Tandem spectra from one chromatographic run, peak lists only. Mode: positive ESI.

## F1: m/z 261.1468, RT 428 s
- minor, below 8%: 97.064	115.957	122.097	128.968	130.072	133.108	140.068	142.044	148.951	168.109	170.082	171.087	187.086	196.113
- intermediate, 8-33%: 130.049	131.053
- dominant, above 33% of base peak: 132.102

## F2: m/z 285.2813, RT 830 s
- minor, below 8%: 110.071	112.054	125.045	130.088	137.093	140.035	165.066	166.087	177.071	179.080	187.092	192.074	220.868	224.992	253.147	283.099
- intermediate, 8-33%: 119.060	124.044	135.031	153.059	172.116
- dominant, above 33% of base peak: 152.057

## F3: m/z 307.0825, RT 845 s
- minor, below 8%: 110.035	113.031	119.036	128.071	129.100	132.104	156.079	159.072	195.001	204.999	209.102	254.078
- intermediate, 8-33%: 97.028	135.032	137.063	153.059
- dominant, above 33% of base peak: 136.062	152.056

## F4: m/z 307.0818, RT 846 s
- minor, below 8%: 97.028	102.053	109.024	113.037	119.037	129.104	136.031	137.062	150.072	153.041	161.105	185.109	201.120	238.134	251.104	264.121	294.155	303.178
- intermediate, 8-33%: 135.032	153.062
- dominant, above 33% of base peak: 136.062	152.056

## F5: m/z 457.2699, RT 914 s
- intermediate, 8-33%: 98.097	120.083	127.040	127.096	129.104	130.048	146.029	185.163	203.107	209.119	211.144	213.160	215.138	229.160	246.120	327.160	328.085	328.697	329.155	344.186	408.185
- dominant, above 33% of base peak: 245.113

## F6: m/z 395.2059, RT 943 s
- minor, below 8%: 98.103	101.067	105.070	108.042	121.074	131.115	156.066	223.113	251.114	292.167	295.165	383.203
- intermediate, 8-33%: 120.063	129.106	134.018	136.076	162.075	164.104	261.053	311.163
- dominant, above 33% of base peak: 128.107	230.141

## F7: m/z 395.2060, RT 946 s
- minor, below 8%: 115.085	117.068	118.048	120.084	127.927	144.068	171.077	193.081	194.113	229.147	245.100	251.095	301.156
- intermediate, 8-33%: 116.070	166.092	188.070	197.128	230.141	275.159	311.162	336.206
- dominant, above 33% of base peak: 128.107

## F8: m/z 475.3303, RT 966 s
- minor, below 8%: 120.080	132.103	136.070	195.079	195.115	208.993	223.066	228.065	229.152	230.112	232.091	235.109	245.076	280.175	306.149	327.124	375.231	445.288
- intermediate, 8-33%: 129.106	201.125	250.162
- dominant, above 33% of base peak: 249.158

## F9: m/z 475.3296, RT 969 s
- minor, below 8%: 110.070	114.094	145.055	159.103	167.059	171.147	172.056	181.052	203.057	224.140	230.127	239.105	247.134	251.164	261.139	273.161	289.167	348.189
- intermediate, 8-33%: 201.124	231.108	250.162
- dominant, above 33% of base peak: 249.158

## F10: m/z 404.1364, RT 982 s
- minor, below 8%: 85.017	98.985	100.114	126.060	134.982	141.093	143.116	147.117	159.090	180.100	221.131	270.070	343.198	344.097
- intermediate, 8-33%: 120.077	129.102	137.063	176.069	209.096	249.161	308.173
- dominant, above 33% of base peak: 136.062

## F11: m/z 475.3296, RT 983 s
- minor, below 8%: 129.065	136.068	143.048	172.100	173.057	185.062	203.065	217.100	241.144	242.142	247.127	300.129	313.083	315.081	365.055	424.270
- intermediate, 8-33%: 120.082	129.102	159.074	214.117
- dominant, above 33% of base peak: 249.157	250.161

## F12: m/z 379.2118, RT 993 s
- intermediate, 8-33%: 107.054	109.991	115.093	119.085	125.072	135.077	136.073	147.093	150.090	166.102	188.068	212.062	213.158	224.127	239.178	251.079	259.166	265.134	295.136	304.172	313.203
- dominant, above 33% of base peak: 114.091

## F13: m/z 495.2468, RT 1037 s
- minor, below 8%: 110.075	136.078	136.116	156.065	251.091	325.192	347.225	370.251
- intermediate, 8-33%: 128.109	173.130	185.087	185.163	196.057	210.101	211.102	227.178	248.132	248.154	260.121	463.252	495.246
- dominant, above 33% of base peak: 259.116

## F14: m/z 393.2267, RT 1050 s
- minor, below 8%: 120.084	133.104	142.087	183.145	197.071	209.099
- intermediate, 8-33%: 114.096	129.112	130.088	135.086	149.021	164.108	178.088	194.114	214.103	227.174	229.156	230.139	271.164	309.191
- dominant, above 33% of base peak: 112.076	128.107

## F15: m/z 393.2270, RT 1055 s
- minor, below 8%: 84.047	120.084	121.089	127.036	130.116	145.041	147.040	152.101	231.182	236.098	254.142
- intermediate, 8-33%: 110.069	114.092	129.107	156.066	164.106	212.129	230.138	248.092	248.151	309.180
- dominant, above 33% of base peak: 128.107

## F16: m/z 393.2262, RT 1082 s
- minor, below 8%: 111.094	134.023	138.058	138.096	175.124	186.122	186.165	201.124	207.112	217.023	234.141	281.126
- intermediate, 8-33%: 115.093	127.054	128.109	150.093	174.113	180.097	198.110	216.121	309.190
- dominant, above 33% of base peak: 114.092

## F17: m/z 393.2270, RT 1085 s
- minor, below 8%: 115.092	128.111	146.118	172.077	205.167	212.127	227.108	227.176	229.165	234.168	331.168
- intermediate, 8-33%: 132.099	149.021	150.090	156.065	174.112	198.114	216.124	217.120	273.180	309.183
- dominant, above 33% of base peak: 114.091

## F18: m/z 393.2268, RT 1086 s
- minor, below 8%: 109.032	115.036	115.094	116.069	118.085	120.084	127.042	128.114	155.117	198.115	201.126	227.178	230.000	248.142
- intermediate, 8-33%: 132.103	136.075	150.091	174.112	216.123	234.130	273.182
- dominant, above 33% of base peak: 114.091

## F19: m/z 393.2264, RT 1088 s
- minor, below 8%: 112.091	115.036	115.099	128.100	134.062	171.067	201.008	210.113	239.086	261.015
- intermediate, 8-33%: 120.080	132.101	135.052	150.091	174.111	180.102	198.113	208.109	227.174	258.140
- dominant, above 33% of base peak: 114.091	216.122

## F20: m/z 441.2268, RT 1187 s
- minor, below 8%: 109.024	144.061	146.065	156.072	183.150	211.097	231.143	257.178	285.066
- intermediate, 8-33%: 120.080	129.110	165.117	166.085	175.904	208.098	230.140	275.173	279.175	292.122	321.183	357.182
- dominant, above 33% of base peak: 128.108

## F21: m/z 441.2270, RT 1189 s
- minor, below 8%: 83.934	129.111	130.047	144.087	157.049	163.095	164.109	165.114	167.082	169.080	172.900	181.102	212.118	213.128	323.025
- intermediate, 8-33%: 120.079	162.091	166.086	208.098	321.181	357.182
- dominant, above 33% of base peak: 128.107

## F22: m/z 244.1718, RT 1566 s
- minor, below 8%: 100.080	130.063	139.055	160.071	168.063	174.087	182.916	186.083	198.090	242.151
- intermediate, 8-33%: 147.064	172.075	173.083	184.077	185.081
- dominant, above 33% of base peak: 159.068	244.170

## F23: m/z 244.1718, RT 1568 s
- minor, below 8%: 121.053	145.051	168.081	174.081	183.069	186.089	187.089	188.108	200.114	242.160
- intermediate, 8-33%: 130.068	146.059	160.073	172.075	173.082	184.075	185.080
- dominant, above 33% of base peak: 159.069	244.169

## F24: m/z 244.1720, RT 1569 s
- minor, below 8%: 83.113	118.068	130.060	143.087	145.912	146.073	156.080	158.063	159.022	168.082	175.090	186.089	187.095	198.095	242.160
- intermediate, 8-33%: 160.073	172.076	173.081	185.079
- dominant, above 33% of base peak: 159.069	184.074	244.170

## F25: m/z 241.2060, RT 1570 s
- intermediate, 8-33%: 124.022	141.148	172.071	173.085	186.088	190.028	198.087	208.040
- dominant, above 33% of base peak: 133.977	159.068	184.073	185.085

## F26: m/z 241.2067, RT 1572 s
- intermediate, 8-33%: 105.031	124.120	145.048	158.060	172.068	173.086	184.075	185.085	186.092	190.030
- dominant, above 33% of base peak: 159.070

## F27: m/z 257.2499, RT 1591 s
- minor, below 8%: 105.064	116.048	120.047	121.046	121.988	130.063	144.043	149.043	169.089	175.063	176.072	184.076	196.250	228.134	242.155
- intermediate, 8-33%: 158.060	162.054	172.076	200.106	214.122
- dominant, above 33% of base peak: 159.068	186.090

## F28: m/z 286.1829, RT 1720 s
- intermediate, 8-33%: 116.049	156.083	158.062	159.068	160.071	162.054	171.066	172.075	174.056	175.062	183.068	186.055	186.092	187.062	212.109	226.126	240.141
- dominant, above 33% of base peak: 184.076	185.082	198.092	199.096	286.181

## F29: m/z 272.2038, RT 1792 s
- minor, below 8%: 130.066	158.061	160.073	168.080	173.081	186.089	187.094	198.093	270.185
- intermediate, 8-33%: 172.076	184.076	185.083
- dominant, above 33% of base peak: 159.068	272.201

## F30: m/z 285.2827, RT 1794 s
- minor, below 8%: 116.049	120.045	144.045	158.058	160.073	173.082	175.062	184.076	188.070	198.092	200.106	214.122	228.140
- intermediate, 8-33%: 130.066	172.076	186.092	270.187
- dominant, above 33% of base peak: 159.068	162.055

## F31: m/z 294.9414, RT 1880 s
- intermediate, 8-33%: 117.961	120.045	133.839	158.060	160.075	170.953	173.082	184.083	185.080	186.094	197.155	198.100	200.110	214.124	261.042
- dominant, above 33% of base peak: 159.068	172.076

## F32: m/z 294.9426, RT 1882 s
- minor, below 8%: 133.972	158.959	160.076	176.067	177.039	184.071	185.082	185.958	200.108	200.163	201.135	225.123	242.152	255.163	256.209
- intermediate, 8-33%: 117.959	173.085	186.094	198.096
- dominant, above 33% of base peak: 159.066	172.075

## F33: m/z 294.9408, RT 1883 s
- minor, below 8%: 110.058	123.118	130.064	133.977	146.064	172.926	199.105	200.107	214.118
- intermediate, 8-33%: 115.962	158.059	158.963	160.076	173.081	184.079	185.082	186.090	198.093
- dominant, above 33% of base peak: 159.068	172.076

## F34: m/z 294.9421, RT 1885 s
- minor, below 8%: 89.930	93.072	105.036	116.060	132.087	158.054	160.074	160.084	182.091	185.080	186.049	199.098	212.106	214.121	226.121	228.137	256.165
- intermediate, 8-33%: 173.085	184.079	186.090
- dominant, above 33% of base peak: 159.067	172.077

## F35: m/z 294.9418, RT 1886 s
- minor, below 8%: 115.051	118.065	158.967	177.042	199.100	212.099
- intermediate, 8-33%: 99.937	120.046	146.059	152.140	158.060	160.074	171.976	173.082	184.077	185.088	186.088	198.089	200.113
- dominant, above 33% of base peak: 159.067	172.075

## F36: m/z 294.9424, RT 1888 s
- minor, below 8%: 95.088	130.066	136.969	145.050	148.089	158.062	183.070	185.082	186.087	199.099	200.111	210.090	212.110	214.115	224.106	228.138
- intermediate, 8-33%: 160.076	173.084	184.073	198.091
- dominant, above 33% of base peak: 159.068	172.076

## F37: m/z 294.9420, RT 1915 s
- minor, below 8%: 115.964	211.100
- intermediate, 8-33%: 116.001	144.045	154.062	156.089	158.058	160.079	173.084	176.070	183.067	184.076	185.081	186.092	198.091	199.090	200.116	210.093	212.118	277.269
- dominant, above 33% of base peak: 159.067	172.077

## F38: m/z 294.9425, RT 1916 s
- minor, below 8%: 97.064	115.966	156.082	158.058	172.051	186.092	197.083	199.093	200.107	212.107
- intermediate, 8-33%: 160.073	173.086	183.076	184.072	185.081	196.076	210.094
- dominant, above 33% of base peak: 159.068	172.076

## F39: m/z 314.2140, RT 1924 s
- intermediate, 8-33%: 145.055	146.061	158.059	160.074	162.053	168.085	170.072	171.069	174.055	175.059	183.072	185.081	188.071	199.096	212.104	226.040	226.120	254.153
- dominant, above 33% of base peak: 159.065	184.076	198.091	314.210

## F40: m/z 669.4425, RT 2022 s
- intermediate, 8-33%: 111.045	112.047	124.050	129.053	153.124	199.065	204.085	205.093	257.105	264.270	265.224	275.119	293.122	323.263	341.275	360.281	630.604
- dominant, above 33% of base peak: 168.065	171.136	186.076	189.149	359.281

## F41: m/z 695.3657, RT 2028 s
- minor, below 8%: 168.068	220.933	233.114	403.239	527.234
- intermediate, 8-33%: 218.922	226.940	251.056	362.927	379.169	525.560
- dominant, above 33% of base peak: 525.225	526.235	695.356

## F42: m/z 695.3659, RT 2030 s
- minor, below 8%: 153.124	158.964	207.011	217.084	220.944	294.934	335.134	367.146	379.192	544.257
- intermediate, 8-33%: 251.046	527.233
- dominant, above 33% of base peak: 525.227	526.225	695.361

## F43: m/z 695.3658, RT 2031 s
- minor, below 8%: 131.982	168.063	185.008	219.013	233.117	233.180	349.913	379.173	385.236	524.708	543.247
- intermediate, 8-33%: 526.230
- dominant, above 33% of base peak: 525.227	695.359

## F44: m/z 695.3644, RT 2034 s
- minor, below 8%: 104.992	205.088	215.101	233.126	251.067	294.937	305.183	344.194	379.169	439.205	525.321	543.244
- intermediate, 8-33%: 526.230	527.239	695.356
- dominant, above 33% of base peak: 525.226

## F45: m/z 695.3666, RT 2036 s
- minor, below 8%: 146.999	153.125	233.114	251.048	379.178	385.220	527.234	543.249	630.385
- dominant, above 33% of base peak: 525.229	526.233	695.362

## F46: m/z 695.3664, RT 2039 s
- minor, below 8%: 147.098	175.130	177.013	188.097	215.106	227.090	251.039	284.909	295.125	306.150	341.973	528.227
- intermediate, 8-33%: 526.231	527.225
- dominant, above 33% of base peak: 525.228	695.357

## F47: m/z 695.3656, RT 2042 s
- minor, below 8%: 215.101	226.956	251.050	288.157	357.102	385.227	525.041	527.224	528.238	543.253
- dominant, above 33% of base peak: 525.228	526.235	695.356

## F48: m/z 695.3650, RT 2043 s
- minor, below 8%: 200.958	215.106	233.114	359.206	379.169	403.253	424.275	528.234	680.509
- intermediate, 8-33%: 527.239
- dominant, above 33% of base peak: 525.228	526.234	695.360

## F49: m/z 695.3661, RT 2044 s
- minor, below 8%: 147.120	177.011	226.956	251.048	385.243	425.812	528.231	543.234
- intermediate, 8-33%: 527.240
- dominant, above 33% of base peak: 525.228	526.235	695.359

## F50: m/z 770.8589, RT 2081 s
- minor, below 8%: 158.959	185.079	194.998	264.267	398.376	425.873	605.553	627.528
- intermediate, 8-33%: 90.980	164.011	174.993	282.272	430.927	495.168	498.914	566.886	768.587
- dominant, above 33% of base peak: 184.073	226.952	294.939	362.926

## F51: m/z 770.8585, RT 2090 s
- minor, below 8%: 164.011	228.962	264.921	265.241	369.137	484.294	498.911	566.891
- intermediate, 8-33%: 158.963	219.886	227.955	228.210	264.272	264.303	265.271	294.942	314.085	415.296	516.887
- dominant, above 33% of base peak: 184.074	226.952	362.926

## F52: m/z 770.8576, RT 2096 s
- minor, below 8%: 125.003	133.081	208.000	223.064	252.282	264.267	295.939	314.074	315.090	444.271	476.876	498.888	730.242	768.558
- intermediate, 8-33%: 158.964	164.007	227.955	294.941	362.924	430.914
- dominant, above 33% of base peak: 184.073	226.952

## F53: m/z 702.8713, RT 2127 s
- minor, below 8%: 223.058	227.954	228.963	239.096	313.278	357.065	362.924	364.931	393.301	407.274	408.283	432.828	435.164	553.226	685.378
- intermediate, 8-33%: 158.963	294.942	295.944	430.920	700.408
- dominant, above 33% of base peak: 226.952

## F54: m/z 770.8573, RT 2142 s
- minor, below 8%: 209.008	225.043	498.899	725.502	727.522
- intermediate, 8-33%: 120.963	125.003	158.965	164.009	228.953	264.276	284.937	294.941	362.925	363.932	430.926	768.551
- dominant, above 33% of base peak: 184.074	226.952

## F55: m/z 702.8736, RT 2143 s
- minor, below 8%: 171.137	186.120	288.002	313.272	371.083	375.090	385.899	398.238	429.103	699.395
- intermediate, 8-33%: 117.089	158.964	227.201	227.952	294.937	355.064	356.078	362.924	365.138	430.909	566.898
- dominant, above 33% of base peak: 226.952

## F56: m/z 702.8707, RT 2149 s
- minor, below 8%: 176.136	227.203	297.075	299.059	313.267	356.063	357.057	363.928	371.106	373.101	374.081	429.106	498.894
- intermediate, 8-33%: 158.965	223.070	294.940	355.068	362.933	430.926
- dominant, above 33% of base peak: 226.951

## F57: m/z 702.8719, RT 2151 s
- minor, below 8%: 130.831	177.116	184.082	205.114	223.072	244.920	285.011	295.954	299.062	341.003	355.075	356.068	374.096	498.896
- intermediate, 8-33%: 89.065	158.964	227.195	227.959	294.939	362.927	430.917
- dominant, above 33% of base peak: 226.952

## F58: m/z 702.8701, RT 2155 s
- minor, below 8%: 90.976	135.114	227.184	264.934
- intermediate, 8-33%: 207.181	223.062	227.960	240.969	259.166	265.164	285.010	296.956	299.066	300.070	313.269	355.068	356.062	357.053	362.931	430.905
- dominant, above 33% of base peak: 158.964	226.951

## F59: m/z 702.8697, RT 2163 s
- minor, below 8%: 184.080
- intermediate, 8-33%: 133.081	144.178	223.069	227.952	294.941	297.083	298.088	299.068	315.112	355.064	356.071	359.030	362.926	371.102	430.912	431.086	553.327	699.383	700.400
- dominant, above 33% of base peak: 158.964	226.951

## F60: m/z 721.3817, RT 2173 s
- minor, below 8%: 106.952	133.085	183.137	242.921	248.208	309.993	312.114	421.246	527.235	528.246	543.227	578.505
- intermediate, 8-33%: 177.115	226.953	336.926	411.246	526.227
- dominant, above 33% of base peak: 525.229	721.373

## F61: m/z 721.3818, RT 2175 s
- minor, below 8%: 104.993	106.954	131.073	147.002	158.965	174.946	176.939	177.110	201.962	279.159	291.241	312.884	362.937	451.162	525.612	527.235	543.229	577.510	580.330
- intermediate, 8-33%: 526.234
- dominant, above 33% of base peak: 525.230	721.372

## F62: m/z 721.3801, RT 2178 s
- minor, below 8%: 131.072	244.923	265.963	292.228	367.186	439.330	508.126
- intermediate, 8-33%: 133.085	135.084	158.965	177.114	226.948	242.924	243.938	294.954	308.290	323.181	527.224	578.515
- dominant, above 33% of base peak: 525.227	526.229	721.375

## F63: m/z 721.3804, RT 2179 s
- minor, below 8%: 175.102	219.130	221.132	242.920	243.935	266.152	294.948	311.918	315.203	316.949	378.927	423.231	540.879	577.533	578.524
- intermediate, 8-33%: 226.955	279.159	441.304	526.229	527.224
- dominant, above 33% of base peak: 525.230	721.375

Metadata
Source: Pseudomonas aeruginosa
MS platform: maXis
Preparation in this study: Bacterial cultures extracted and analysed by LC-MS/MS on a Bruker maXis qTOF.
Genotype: phzF2 transposon insertion mutant
Treatment: phenazine-1-carboxylic acid
Strain: PAO1 phzF2 transposon mutant
Title: Paeruginosa PAO1 - PhzF2 metabolomics
